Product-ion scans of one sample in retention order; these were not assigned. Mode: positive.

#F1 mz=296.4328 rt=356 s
160.1317 100
162.1389 52
209.0561 69
219.1493 56
221.1210 62
230.1139 46
235.0479 73
239.2364 49
252.2010 39
255.9943 58
257.2418 94
261.8727 56
268.9521 66
294.2110 52

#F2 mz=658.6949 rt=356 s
216.1815 54
223.1260 49
234.8832 47
291.1949 48
325.1314 54
361.1534 46
382.8494 47
393.3030 51
439.2739 51
460.5308 49
504.1803 47
611.2302 47
636.4103 48
656.3716 100

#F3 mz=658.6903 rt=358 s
205.1282 77
228.1958 92
295.2844 74
326.2400 82
331.1424 74
336.6908 87
337.8455 75
354.1628 79
357.1610 85
383.0957 74
436.0657 77
506.3195 84
646.0001 100
656.4142 80

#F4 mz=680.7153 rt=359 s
82.0438 69
134.0861 59
323.8508 64
346.9356 64
353.2086 58
355.1483 100
357.3001 68
417.2554 69
511.7469 58
524.2820 60
614.3331 64
667.0195 63
677.4172 76
678.4156 65

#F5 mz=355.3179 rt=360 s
106.1283 27
107.9419 26
157.1092 33
181.8349 26
231.2114 30
296.3021 50
299.0918 30
303.1176 29
313.1812 100
313.7614 37
314.1880 51
331.1972 28
333.1622 35
353.3108 35

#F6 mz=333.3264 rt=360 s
146.0699 12
149.0622 12
253.2148 100
254.2171 17
255.2251 8
261.1686 11
289.9068 9
290.1745 13
301.9616 9
308.0113 9
313.1801 24
321.3206 9
331.0663 12
331.1025 18

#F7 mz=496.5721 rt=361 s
85.8905 67
98.9834 71
105.1079 49
181.1780 51
184.0699 100
227.8081 57
306.1910 51
326.6532 47
379.1798 65
397.1606 60
407.1037 61
427.9966 56
466.2411 48
474.2017 74

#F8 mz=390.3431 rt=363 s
215.1007 24
221.1216 27
241.1455 26
253.2149 39
253.2341 38
259.1625 26
288.1373 26
349.1325 100
350.1309 38
367.1506 29
371.2668 29
372.2989 32
385.1461 24
387.3245 24

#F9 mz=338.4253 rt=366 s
109.0151 67
146.8763 67
158.9850 100
194.1032 57
195.1191 65
212.7636 49
240.2347 52
267.2126 60
292.0139 92
296.2951 84
296.8106 63

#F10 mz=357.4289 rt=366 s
106.0503 27
135.0090 40
199.1476 43
252.2327 76
271.8020 45
289.1444 27
292.7964 29
321.3092 27
328.1360 41
331.2937 27
339.3275 29
339.3569 34
355.1529 100
355.2150 35

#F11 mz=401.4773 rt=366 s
145.0494 84
167.1454 86
216.1465 74
217.1070 74
227.1385 74
267.3134 88
273.0664 78
281.2448 86
366.2230 78
366.7411 100
369.7154 95
398.0964 83
399.2286 76
399.3161 81

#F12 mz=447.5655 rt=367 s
109.1000 32
238.1232 31
284.0003 33
300.9170 31
322.3114 43
344.2874 28
377.1848 33
383.1172 28
396.2990 28
401.2658 31
403.3664 31
412.1520 29
428.1142 29
445.3142 100

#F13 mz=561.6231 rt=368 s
121.1026 68
161.0965 73
172.1023 94
178.1184 73
216.8691 87
227.1213 75
229.1426 100
317.2022 71
350.2068 86
385.2232 81
471.1198 83
546.7763 76
553.0521 73
559.2554 83

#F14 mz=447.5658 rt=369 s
133.0642 100
173.0716 76
225.1538 84
253.9663 88
285.2251 78
353.0157 82
365.1371 88
370.0545 80
381.2923 82
387.2365 92
408.0937 76
409.1354 92
409.1716 80
445.3688 76

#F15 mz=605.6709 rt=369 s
177.1150 100
214.1086 97
221.1561 74
274.8865 69
276.1548 72
359.0338 63
420.2659 62
424.0598 60
483.2543 72
492.1215 78
515.0258 96
563.2991 74
603.3140 60
603.3459 87

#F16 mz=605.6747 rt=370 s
124.0772 73
146.0954 85
186.9128 72
215.1024 65
237.1289 59
295.2311 58
309.1837 53
336.6958 85
401.2171 71
524.0872 60
570.5425 77
589.3253 69
598.4899 100
603.3676 67

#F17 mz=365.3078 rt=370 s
142.0308 59
159.1223 70
204.1903 83
213.1052 76
239.1431 56
250.1219 78
300.9095 69
320.9370 56
322.0822 56
327.1952 85
348.8334 65
349.2683 78
355.1984 100
363.0033 56

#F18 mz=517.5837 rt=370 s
194.9765 40
209.0495 48
210.1153 53
272.9862 54
296.9464 47
303.9267 52
336.2140 39
340.1622 40
432.7491 40
473.9648 50
475.1482 44
495.1096 44
515.2468 59
515.3033 100

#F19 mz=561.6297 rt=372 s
107.0890 68
166.0915 100
167.0828 78
231.1159 68
265.1433 73
268.1161 79
294.2387 97
377.2213 90
399.1806 65
463.2867 70
467.6783 78
500.1426 68
539.6284 67
559.5032 70

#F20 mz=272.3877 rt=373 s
127.1094 24
127.1491 33
128.1434 27
207.8223 42
212.2110 33
222.8363 26
225.2158 31
231.2940 26
248.2399 27
254.1495 33
254.2483 65
254.2923 32
255.1878 25
255.2314 100

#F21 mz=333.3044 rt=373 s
91.0659 23
230.8918 12
262.0416 18
272.2562 16
290.1651 8
293.9395 20
294.2458 100
295.2338 25
299.0615 22
317.1830 16
331.0777 16

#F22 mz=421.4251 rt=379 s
116.0931 4
176.7892 5
179.0344 4
208.9132 5
314.8829 4
336.8802 4
338.3463 4
339.6541 4
340.1714 4
341.2646 100
342.2685 20
343.2645 7
355.2152 4
402.9825 4

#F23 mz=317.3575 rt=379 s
117.0706 18
128.1498 25
128.9484 22
133.0841 16
150.8097 22
151.0999 31
152.0952 23
182.1145 18
223.0555 15
263.7378 7
277.1758 16
297.2603 7
315.0206 9
315.2253 100

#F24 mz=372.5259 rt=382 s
99.9079 10
190.0260 12
283.2606 100
283.2890 11
284.2633 13
291.1483 12
304.1683 10
310.3177 15
311.3144 10
329.2044 10
345.0886 11
354.3345 11
370.2403 13
370.3475 15

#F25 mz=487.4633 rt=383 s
124.0813 65
131.1155 72
142.9364 85
222.9997 58
338.0911 72
351.8193 58
383.2747 60
404.2748 62
406.1673 100
407.3411 68
419.1640 72
421.2102 60
451.2535 75
451.7499 79

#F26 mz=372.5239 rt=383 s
105.0662 33
111.0870 33
136.9198 35
203.0370 31
214.8364 53
283.2615 100
284.2720 46
285.9236 25
309.2774 30
333.1373 36
352.3121 24
355.0625 30
367.8252 35
370.3290 38

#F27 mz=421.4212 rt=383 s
115.0368 11
161.0907 10
203.8430 12
227.1939 11
255.1179 9
291.1929 13
309.1759 15
339.1633 11
341.2638 100
342.2682 18
342.2947 11
347.2957 12
351.1590 11
419.1599 11

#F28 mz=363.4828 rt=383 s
107.0476 42
133.0871 30
160.0720 29
169.1972 44
177.1097 40
195.1230 100
203.0342 46
206.9226 42
215.1865 43
261.7969 37
300.8707 44
301.2678 35
309.2144 32
361.0564 41

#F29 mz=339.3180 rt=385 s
142.9370 48
160.8107 36
239.1736 100
282.1783 71
292.0973 45
294.1890 79
299.1514 55
300.1641 64
312.9630 55
317.6691 66
324.0488 55
324.3175 66
337.1995 86
337.2324 31

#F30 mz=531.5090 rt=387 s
124.0795 67
142.8407 58
146.9385 58
169.9683 60
219.0191 61
243.9613 61
276.1582 60
306.1616 86
379.2089 62
427.2990 100
451.0987 61
481.2140 62
488.2450 65
529.9849 69

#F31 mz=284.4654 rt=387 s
133.0804 59
139.1128 55
145.1016 100
183.0998 62
227.0928 44
234.0963 26
245.1624 58
265.1729 52
282.3126 68
282.9247 55

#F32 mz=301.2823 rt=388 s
152.8062 65
157.1084 23
192.1835 58
198.9672 35
201.0354 50
232.0672 96
240.1753 85
245.2341 92
276.7438 88
281.8447 100
285.1749 92
294.8965 92
295.9738 71
299.1899 65

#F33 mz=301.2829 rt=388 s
110.1040 46
113.0950 72
211.2072 80
244.2630 100
282.2859 38
290.0069 68

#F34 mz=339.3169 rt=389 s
131.0932 61
142.9360 100
175.0091 55
219.1399 43
263.2003 47
269.7384 46
279.2353 41
281.1738 41
287.2418 54
295.2383 70
301.1370 79
323.2549 61
336.0613 39
337.1637 39

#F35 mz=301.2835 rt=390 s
101.0453 100
118.8434 52
150.9599 59
191.0434 70
193.1337 62
254.3156 65

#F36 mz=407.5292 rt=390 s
93.1151 82
99.1185 78
133.1057 76
134.9971 92
167.0524 76
239.1442 67
270.9719 63
277.2341 76
292.2341 63
302.7318 100
313.1927 69
343.1418 76
364.3130 92
402.8656 78

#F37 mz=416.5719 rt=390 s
121.0990 52
207.0581 52
261.7530 67
278.1194 54
283.1593 42
286.3018 44
290.9294 44
297.2779 100
298.2806 45
301.1499 46
333.1388 85
346.2005 51
351.1568 82
396.1999 48

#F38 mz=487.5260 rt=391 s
101.0613 13
133.0876 14
135.1197 15
160.9374 12
207.1211 17
239.1459 30
347.1675 15
357.7198 15
407.3389 100
408.3419 43
410.8887 12
419.2189 12
485.2906 71
485.7925 20

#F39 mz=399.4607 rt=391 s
121.1013 96
151.0944 98
244.0113 75
277.2011 86
283.2598 65
301.1414 73
310.2984 75
311.8456 65
332.9392 80
339.1765 82
345.1167 98
363.7133 96
391.2294 84
397.2406 100

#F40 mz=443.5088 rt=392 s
126.9754 43
141.0511 32
144.0706 35
220.9687 36
249.0756 36
256.2167 34
257.2178 37
324.2326 38
351.2017 33
399.7171 48
407.2708 34
415.1346 44
441.2693 100
441.7678 44

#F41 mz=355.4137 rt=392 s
123.0910 38
141.1078 32
222.0154 38
227.1650 35
245.2281 41
253.2253 38
296.2925 44
310.3295 33
336.3351 38
339.3120 31
349.3434 32
353.0461 32
353.2693 34
353.3519 100

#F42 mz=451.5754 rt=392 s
109.9454 18
161.1217 19
202.9728 20
248.0937 23
257.2453 47
265.1700 21
283.1714 40
293.2112 18
341.2317 20
343.8168 19
409.9656 19
427.2337 21
449.2400 19
449.3706 100

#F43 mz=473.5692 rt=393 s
124.0796 75
144.9626 68
177.9457 65
182.0352 100
231.0529 69
250.0372 68
345.1903 74
365.2211 80
395.2893 82
397.3213 77
413.4696 68
419.2511 72
441.2599 89
449.2793 82

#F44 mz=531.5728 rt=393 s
124.0729 8
133.0851 19
157.9925 9
213.2150 9
213.2507 8
221.1385 18
257.0676 11
257.2423 11
283.1731 23
451.3632 100
452.3643 24
453.3665 10
470.7826 9
529.3131 15

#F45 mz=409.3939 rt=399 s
145.1065 81
163.1460 81
269.0396 98
273.8026 70
309.1283 66
333.2286 79
346.9895 98
358.7558 85
359.2417 66
363.3300 72
369.2516 100
392.9431 66
407.1935 70
407.3207 68

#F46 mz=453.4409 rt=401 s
177.1086 42
229.1613 49
283.2170 49
295.9783 56
374.9409 44
385.1741 40
402.2999 39
402.7470 41
413.1848 100
446.8128 46
450.2050 40
450.7207 40
451.2315 42
451.2670 45

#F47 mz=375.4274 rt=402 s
124.9971 91
141.0728 61
169.1865 83
190.1539 91
305.2165 68
328.9661 83
331.8772 57
339.1700 83
343.7218 78
351.2064 41
373.1591 100
373.3475 76

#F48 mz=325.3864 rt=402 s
95.0881 44
107.0405 52
144.9300 45
205.2365 44
227.1091 47
236.0716 46
243.9007 54
245.1016 44
267.2698 48
285.2764 95
306.7417 46
307.2628 71
323.1509 43
323.2629 100

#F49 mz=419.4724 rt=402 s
177.1117 84
184.8606 78
221.1427 100
266.2222 60
287.1693 67
289.0504 81
295.1990 66
297.1955 88
359.2059 74
372.3878 66
376.0561 60
377.4232 64
380.2775 71
417.3666 86

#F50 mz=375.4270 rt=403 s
139.0808 82
249.1648 64
271.1601 61
285.1766 53
299.2468 45
302.1416 58
308.7732 69
309.7915 56
313.3000 47
366.2316 63
372.3418 60
373.2100 39
373.3495 100
373.3830 52

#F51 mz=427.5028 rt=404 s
177.9787 33
188.0612 38
283.1274 28
295.8936 36
309.3120 37
324.3233 46
325.3316 28
333.1298 27
389.4586 33
390.1696 33
392.3540 28
424.7691 40
425.2735 100
425.3682 28

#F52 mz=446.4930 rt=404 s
217.0989 76
220.9624 95
264.9218 71
276.1534 78
310.2751 91
358.1962 78
359.0176 76
386.9339 100
397.7444 81
406.1534 69
443.3174 95
444.2186 62
444.3668 93
444.8059 100

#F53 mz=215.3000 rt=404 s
87.0489 63
95.8580 15
101.0579 41
116.9473 73
125.0998 51
131.0052 56
134.8892 81
144.0761 59
147.9978 56
177.1647 66
201.7737 100
213.1446 81

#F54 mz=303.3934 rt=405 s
127.0546 36
205.0486 42
211.2029 34
218.2027 41
222.1382 35
227.8836 41
230.0406 43
241.9439 36
249.1524 37
266.1606 55
283.1508 40
286.1621 48
287.9995 38
301.1189 100

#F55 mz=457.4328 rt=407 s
107.0120 100
142.9396 69
195.1231 54
234.7688 65
234.9121 60
285.9610 55
295.2445 63
317.2332 55
327.2159 57
355.2771 58
377.3202 54
401.7237 72
412.2834 80
455.3305 71

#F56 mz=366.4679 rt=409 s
160.9766 46
203.9252 94
207.0999 37
240.7236 60
246.8937 63
278.3474 63
298.8761 50
323.2650 98
324.3284 100
325.8711 40
327.0718 62
363.0639 46

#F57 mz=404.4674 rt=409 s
140.0366 100
221.1967 28
223.1422 24
270.9709 28
289.1935 36
305.0652 24
339.1462 32
352.9481 36
364.2022 33
375.1510 25
381.2186 36
383.8802 41
402.2573 39
402.3459 25

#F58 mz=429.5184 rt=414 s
113.0958 20
149.1305 20
158.9681 21
285.2375 20
297.2748 25
297.3125 19
303.8288 21
311.2929 100
312.2907 37
348.1566 19
351.0585 19
412.2477 29
413.2764 26
427.2954 28

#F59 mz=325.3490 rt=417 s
103.1429 59
117.0013 78
198.9351 44
220.8504 41
255.2798 33
267.0967 53
267.2626 36
268.2589 41
269.1330 36
285.2755 86
286.2804 38
319.9710 81
321.9887 36
323.2725 100

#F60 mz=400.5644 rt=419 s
88.0077 19
123.0809 21
246.0689 21
273.8213 19
279.2044 19
307.1713 20
311.2917 100
312.2953 19
326.1367 18
335.6776 23
335.8890 19
339.2714 20
358.2158 22
398.2930 22

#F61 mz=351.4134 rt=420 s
107.9650 55
149.0311 42
197.1935 51
203.0594 58
208.8272 50
218.1737 57
288.1656 45
295.2750 67
310.1391 39
313.2921 96
323.2899 42
349.1783 58
349.2308 100
349.2792 57

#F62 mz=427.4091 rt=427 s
142.9414 77
152.9993 63
158.9630 60
217.1959 100
229.1531 66
241.1031 74
288.9189 62
299.0408 60
311.2916 62
338.8050 60
386.2457 77
399.2024 68
425.2687 66
425.3686 95

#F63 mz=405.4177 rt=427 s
129.9236 14
180.0847 9
265.9402 9
278.8019 8
289.7787 10
298.0438 7
313.2597 10
314.2774 11
325.2708 100
326.2728 23
326.3232 9
339.1603 8
339.2483 9
378.3274 9

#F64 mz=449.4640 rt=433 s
174.0639 3
186.7756 3
201.1073 4
255.1174 4
261.1433 4
339.6953 4
341.1050 4
350.6819 4
369.2964 100
370.3018 28
372.3046 4
387.2746 3
447.1591 4
447.2765 4

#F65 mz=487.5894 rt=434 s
146.9469 52
169.1017 49
187.1512 49
191.0804 46
201.1599 53
207.8333 84
235.1741 48
245.1487 56
283.2684 46
380.8021 64
407.3337 54
467.3368 60
485.1058 100
485.1851 49

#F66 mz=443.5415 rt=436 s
175.1157 90
268.8652 83
312.2940 71
347.3243 69
361.0302 77
373.1874 77
379.3474 75
385.1867 73
423.8665 67
425.3220 81
429.1221 100
439.8682 67
441.3040 98
441.7596 88

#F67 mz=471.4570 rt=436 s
119.0851 70
177.1861 64
178.9943 65
195.1227 65
223.2013 75
227.1395 62
270.9836 61
315.3924 61
356.8759 61
386.1401 62
391.3360 75
447.1342 62
455.8138 62
466.8526 100

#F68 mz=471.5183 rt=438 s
125.1418 6
134.9999 7
140.0703 8
146.0939 6
177.1132 11
195.1235 13
196.1324 6
270.0567 7
285.2853 6
311.1690 8
311.2939 9
391.3412 100
392.3425 13
393.3517 10

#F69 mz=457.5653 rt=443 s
98.9840 76
121.1014 96
197.0805 69
248.9378 65
260.9492 100
275.2140 90
294.2073 62
353.2560 74
370.8752 62
375.3180 57
408.9273 74
441.2943 74
448.4582 65
455.3423 78

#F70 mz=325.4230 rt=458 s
86.9968 64
117.0913 59
135.1179 77
137.1352 86
181.1539 79
238.1026 64
240.8831 100
261.1331 45
266.2251 64
274.2748 54
280.9483 48
285.2764 82
307.0376 64
310.3070 66

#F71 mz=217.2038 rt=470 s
107.1272 41
135.8688 95
135.9454 38
165.8114 86
210.0482 79
215.1629 100

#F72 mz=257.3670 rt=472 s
111.0823 71
116.1165 78
117.1092 76
121.1002 79
123.1208 68
128.9189 90
138.1327 100
145.1223 97
173.1496 65
186.8986 67
197.1044 73
201.1892 76
212.7911 86
255.2136 100

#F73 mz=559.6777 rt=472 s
166.0884 15
199.1293 28
239.2753 17
254.1435 12
301.2112 100
302.2198 14
319.2710 14
351.3131 13
437.2318 13
494.2832 13
499.4236 15
534.5074 14
543.7242 14
551.9581 15

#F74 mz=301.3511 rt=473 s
124.1229 61
145.1175 51
147.0051 18
161.1283 51
185.0075 54
258.2542 100
259.2537 57
285.2921 42

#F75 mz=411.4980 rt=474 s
135.0030 62
171.1394 100
191.9841 59
207.1517 78
236.1582 60
251.1895 98
260.0906 62
273.9402 67
301.2098 57
369.2054 71
370.7133 83
371.1808 97
372.2089 66
393.8072 74

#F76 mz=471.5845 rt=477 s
188.1358 44
202.9607 67
270.9715 100
338.3376 43
365.0198 50
377.8157 46
389.2523 51
398.7866 45
404.1528 44
405.2135 44
406.0471 48
459.3439 48
469.2779 43
469.3796 82

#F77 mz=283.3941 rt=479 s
95.0845 70
97.1032 40
97.1307 49
107.0840 36
121.1022 41
137.1288 39
139.1329 36
157.1223 45
177.1572 64
209.1869 40
239.2964 40
247.2451 100
265.2494 48
266.2534 87

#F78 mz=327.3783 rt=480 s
98.0683 86
154.8386 100
184.8936 44
192.0694 72
233.1648 75
235.2293 51
253.2464 63
265.2531 46
284.2643 88
311.2826 47
314.2667 58
324.9916 40
325.1961 39
325.2715 81

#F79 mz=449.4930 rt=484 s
183.1362 15
249.1401 12
266.1414 12
312.9836 11
315.2370 13
337.0274 11
339.2483 17
368.2111 14
381.2969 100
382.2914 39
403.2718 15
447.2142 11
447.3013 39
447.7866 13

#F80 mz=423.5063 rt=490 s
195.0333 59
220.9355 86
229.1736 61
270.9764 64
288.9234 64
293.2363 75
340.8289 63
353.2645 76
359.2094 80
373.1905 61
386.1783 73
390.8022 66
409.3189 64
421.7789 100

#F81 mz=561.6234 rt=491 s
249.1211 70
270.9836 48
311.2995 88
312.2939 45
341.2006 45
419.7308 51
433.3158 46
504.3253 48
504.5979 49
550.3633 57
557.9942 43
558.8885 61
559.3859 100
559.8973 51

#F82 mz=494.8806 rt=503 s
247.1984 56
256.8320 50
283.0056 47
300.2480 80
379.9307 51
424.9710 53
427.2464 81
430.9023 100
437.2241 61
469.4978 54
472.9056 49
481.2499 59
487.3188 84
493.1429 71

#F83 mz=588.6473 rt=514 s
171.1400 6
250.1879 6
275.1602 7
425.2650 6
510.8616 6
521.3780 6
532.3547 9
554.1932 6
554.2915 6
554.3701 100
554.8705 50
555.3688 20
556.4016 5
586.8977 6

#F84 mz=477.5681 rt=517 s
144.0808 20
188.0977 22
199.1323 18
210.1176 21
232.1250 24
241.1284 24
314.7391 18
333.1874 18
351.1980 100
402.2853 34
411.3407 35
457.3073 28
466.3395 36
475.3460 19

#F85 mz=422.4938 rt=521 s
76.0839 60
144.1155 67
199.1184 72
201.0689 98
205.1921 85
216.9257 62
221.1380 80
287.1164 60
300.2641 70
346.1995 60
348.9892 100
369.7211 72
409.2194 68
420.2898 67

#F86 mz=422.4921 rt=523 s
149.1317 49
215.1726 57
219.1810 68
226.9515 69
229.1934 50
278.2552 88
335.1315 84
340.0157 49
353.2612 88
354.0034 49
354.8874 78
377.9892 60
409.7636 100
420.8862 60

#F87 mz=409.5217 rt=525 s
79.0330 88
85.8920 96
120.0612 100
136.0069 100
296.8989 87
300.9376 83
309.2472 81
359.2266 94
362.8788 90
364.0510 88
383.3547 96
390.3678 81
391.8670 81
398.2064 100

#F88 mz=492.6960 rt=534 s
198.2235 34
226.9481 70
253.2907 36
255.2704 80
270.9759 33
313.3097 100
314.9969 50
380.0063 35
425.3571 84
426.3587 34
447.3983 64
448.4072 34
452.3485 36
490.2548 32

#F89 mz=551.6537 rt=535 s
171.0566 70
243.1100 83
264.9294 100
279.1981 73
280.2656 67
298.3460 72
350.2615 65
372.8648 67
446.6587 78
467.1490 63
498.9194 65
519.3282 90
549.0101 80
549.4041 65

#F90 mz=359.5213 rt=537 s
90.9749 35
107.0684 22
158.9626 100
226.9461 31
271.8988 32
291.0847 41
295.0940 49
299.0894 49
357.1394 35
357.1732 38

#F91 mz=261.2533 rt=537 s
139.8198 85
174.0781 98
200.0797 80
205.9681 85
223.0951 69
225.8018 100
259.0998 92
259.1115 64
259.2760 36

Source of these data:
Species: Homo sapiens
Mass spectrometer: maXis
Material: skin swab
Clinical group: healthy
Method: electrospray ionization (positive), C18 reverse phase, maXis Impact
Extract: ethanol-water (1:1)
Study: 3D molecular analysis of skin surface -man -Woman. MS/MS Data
